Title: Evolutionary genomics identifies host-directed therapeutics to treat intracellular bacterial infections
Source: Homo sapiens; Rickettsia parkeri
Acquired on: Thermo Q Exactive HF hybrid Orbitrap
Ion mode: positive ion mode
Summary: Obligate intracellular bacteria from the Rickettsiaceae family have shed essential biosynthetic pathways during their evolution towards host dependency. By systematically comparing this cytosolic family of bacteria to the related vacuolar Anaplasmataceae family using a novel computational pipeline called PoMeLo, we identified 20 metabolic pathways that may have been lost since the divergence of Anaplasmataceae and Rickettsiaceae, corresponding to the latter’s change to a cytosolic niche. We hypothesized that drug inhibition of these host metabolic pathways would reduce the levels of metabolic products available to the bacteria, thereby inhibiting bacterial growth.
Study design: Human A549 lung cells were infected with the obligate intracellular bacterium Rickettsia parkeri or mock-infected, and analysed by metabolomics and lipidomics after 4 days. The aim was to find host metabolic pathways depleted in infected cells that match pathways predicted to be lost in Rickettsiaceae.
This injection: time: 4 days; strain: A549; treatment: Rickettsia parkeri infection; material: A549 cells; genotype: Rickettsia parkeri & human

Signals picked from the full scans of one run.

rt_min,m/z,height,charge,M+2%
9.91,507.5200,3.2e5,-,-
9.92,505.1178,1.7e6,-,-
9.92,505.5188,4.4e5,-,-
9.92,507.9209,2.6e5,-,-
9.92,291.1298,2.6e5,-,-
9.92,351.2059,2.4e5,-,-
9.92,504.7167,1.6e6,1,-
9.92,510.7245,3.9e5,-,-
9.92,192.1236,3.0e5,-,-
9.92,277.6864,2.6e5,-,-
9.92,383.2399,2.3e5,-,-
9.93,504.9173,2.2e6,-,-
9.93,74.0964,9.4e5,-,-
9.93,505.3184,8.9e5,-,-
9.93,470.9256,6.1e5,3,-
9.93,630.8950,5.2e5,2,-
9.93,717.7045,4.7e5,3,-
9.93,102.1277,4.3e5,-,-
9.93,630.6440,3.2e5,2,-
9.93,208.6525,2.9e5,-,-
9.94,61.0398,8.1e5,-,-
9.94,300.6948,5.7e5,2,-
9.94,271.6864,4.8e5,2,-
9.94,187.6416,3.1e5,-,-
9.94,319.1612,3.0e5,-,-
9.94,476.2776,1.5e6,2,-
9.94,508.2856,7.9e5,2,-
9.94,339.1928,4.6e5,3,-
9.94,236.1677,2.5e5,-,-
9.94,499.5116,2.4e5,-,-
9.95,340.0806,2.7e6,1,-
9.95,252.1625,8.9e5,2,-
9.95,309.1652,6.3e5,1,-
9.95,206.0551,4.1e5,-,-
9.95,367.1391,3.7e5,-,-
9.95,499.1107,2.7e5,-,-
9.95,499.3110,2.6e5,-,-
9.96,529.2893,6.6e5,3,-
9.97,180.0878,5.1e5,-,-
9.97,427.9212,4.2e5,3,-
9.97,793.4308,4.2e5,2,-
9.97,287.1628,2.6e5,-,-
9.97,214.1051,2.6e5,-,-
9.97,430.2405,2.4e5,-,-
9.97,554.0780,1.3e6,1,-
9.97,95.0491,1.2e6,-,-
9.97,451.1668,5.4e5,1,-
9.97,431.2974,2.9e5,-,-
9.98,214.0799,9.6e5,-,-
9.98,321.1766,8.0e5,-,-
9.98,184.0657,5.5e5,-,-
9.98,216.1524,5.1e5,-,-
9.98,204.0266,3.1e5,-,-
9.98,133.0277,2.6e5,-,-
9.98,214.1454,2.4e5,-,-
9.99,779.5183,2.9e5,-,-
9.99,140.9950,2.9e5,-,-
10.00,187.0000,1.5e6,-,-
10.00,330.2077,8.7e5,2,-
10.00,249.0539,8.2e5,-,-
10.00,857.3698,4.0e5,-,-
10.00,779.7013,2.9e5,-,-
10.00,208.9819,2.7e5,-,-
10.01,422.7063,1.2e6,2,-
10.01,714.7253,2.3e5,-,-
10.02,298.0523,1.2e6,1,9
10.02,469.2697,6.0e5,2,-
10.02,779.4268,3.9e5,-,-
10.02,779.6092,3.2e5,-,-
10.03,473.1987,2.7e5,-,-
10.03,779.7917,2.6e5,-,-
10.03,214.0688,2.5e5,-,-
10.04,77.0390,5.0e5,-,-
10.04,306.1969,3.0e5,2,-
10.04,214.0308,2.7e5,-,-
10.04,846.0659,2.4e5,-,-
10.04,567.0619,9.3e5,1,-
10.04,64.8975,5.6e5,-,-
10.04,97.0284,3.8e5,-,-
10.04,64.8986,2.9e5,-,-
10.04,249.1633,2.5e5,-,-
10.04,214.6397,2.4e5,-,-
10.04,146.0195,2.3e5,-,-
10.05,422.0357,2.5e6,1,-
10.05,128.0192,1.8e6,-,-
10.05,665.0389,3.7e5,-,-
10.05,292.0426,3.4e5,-,-
10.05,443.7587,3.3e5,2,-
10.05,273.1738,2.3e5,2,-
10.06,261.0368,1.3e6,-,-
10.06,589.0309,8.6e5,1,16
10.06,156.5925,7.3e5,2,-
10.06,713.4247,5.5e5,2,-
10.06,200.6368,3.2e5,-,-
10.07,475.9523,1.2e6,3,-
10.07,444.7321,5.5e5,1,-
10.07,214.0996,5.8e5,-,-
10.08,462.2620,2.7e5,2,-
10.09,93.0738,1.2e6,-,-
10.09,106.0862,8.9e5,-,-
10.09,538.0830,2.6e5,-,-
10.09,590.0893,1.0e6,1,-
10.09,61.0398,8.6e5,-,-
10.09,347.2287,3.6e5,-,-
10.10,100.0757,1.9e6,-,-
10.10,449.0632,4.4e5,1,19
10.10,444.0314,4.1e5,-,-
10.10,439.8933,2.9e5,3,-
10.11,155.0301,8.0e5,1,15
10.11,669.8672,7.0e5,-,-
10.11,669.6166,4.5e5,2,-
10.11,670.3679,2.3e5,-,-
10.12,152.0359,2.6e6,1,7
10.12,169.0457,1.6e6,1,14
10.12,123.0403,1.3e6,1,12
10.12,265.0154,8.6e5,1,29
10.12,192.0616,7.9e5,1,16
10.12,355.0187,7.4e5,1,-
10.12,203.0065,5.1e5,1,17
10.12,207.9855,4.7e5,-,-
10.12,389.1317,2.9e5,-,-
10.12,241.9992,2.8e5,-,-
10.12,141.0508,2.3e5,-,-
10.12,94.0451,8.8e5,-,-
10.12,82.5371,7.6e5,-,-
10.12,129.0200,4.8e5,-,-
10.13,654.0605,8.2e5,1,-
10.13,82.0138,2.4e5,-,-
10.14,61.0398,7.8e5,-,-
10.14,111.0095,5.4e5,-,-
10.15,284.1715,1.1e6,1,-
10.15,179.0484,8.2e5,-,-
10.15,166.1136,7.2e5,2,-
10.15,293.1354,3.2e5,-,-
10.16,355.0738,1.3e6,1,11
10.16,307.0831,1.1e6,2,-
10.16,635.1270,8.7e5,1,28
10.16,68.1274,4.3e5,-,-
10.16,312.1775,3.1e5,-,-
10.16,308.0911,2.7e5,-,-
10.16,303.2136,5.0e5,-,-
10.16,318.0678,3.7e5,2,-
10.16,750.0725,3.7e5,3,-
10.16,216.6318,2.3e5,-,-
10.17,146.1651,6.0e5,-,-
10.17,77.0390,5.3e5,-,-
10.18,423.2327,3.2e5,2,-
10.18,152.1105,2.8e5,-,-
10.19,243.0739,5.2e5,-,-
10.20,110.0087,2.5e6,-,-
10.20,95.0491,1.2e6,-,-
10.20,383.5294,5.2e5,2,-
10.21,100.0759,1.7e6,-,-
10.21,275.2076,4.6e5,-,-
10.22,545.2755,4.4e5,2,-
10.22,487.2131,4.0e5,-,-
10.22,214.1471,2.6e5,-,-
10.22,363.8525,3.0e5,3,-
10.23,428.0365,2.8e6,1,2
10.23,425.0441,7.5e5,-,-
10.24,403.9992,6.8e5,-,-
10.24,606.0841,4.3e5,-,-
10.24,322.9925,2.5e6,1,-
10.24,249.0539,5.1e5,-,-
10.24,680.9989,3.0e5,-,-
10.25,617.9475,5.0e5,-,-
10.25,220.0815,3.2e5,-,-
10.25,214.0701,2.8e5,-,-
10.26,581.0412,1.4e6,1,5
10.26,66.4507,4.8e5,-,-
10.26,824.0960,3.8e5,-,-
10.26,552.2880,3.1e5,-,-
10.26,567.2932,2.6e5,2,-
10.27,422.0357,1.1e6,-,-
10.27,603.0091,7.6e5,1,23
10.27,618.1987,4.3e5,-,-
10.27,618.0733,3.7e5,-,-
10.27,97.0284,3.6e5,-,-
10.27,404.0248,3.6e5,-,-
10.27,66.4518,2.5e5,-,-
10.27,706.3690,5.0e5,-,-
10.27,706.5120,3.9e5,-,-
10.27,705.7958,2.4e5,-,-
10.28,706.2258,9.6e5,-,-
10.28,823.5949,6.6e5,3,-
10.28,705.9392,6.2e5,-,-
10.28,484.5185,3.5e5,-,-
10.28,617.8222,3.1e5,2,-
10.28,552.6225,3.0e5,-,-
10.28,823.2599,2.7e5,-,-
10.29,484.6613,3.7e5,-,-
10.29,565.1031,3.2e5,3,-
10.29,484.8042,2.9e5,-,-
10.29,564.9358,2.5e5,3,-
10.29,128.0192,2.5e6,-,-
10.29,74.0964,9.8e5,-,-
10.29,61.0398,9.6e5,-,-
10.29,135.1015,7.6e5,-,-
10.29,706.0825,7.5e5,-,-
10.29,678.1226,2.7e5,-,-
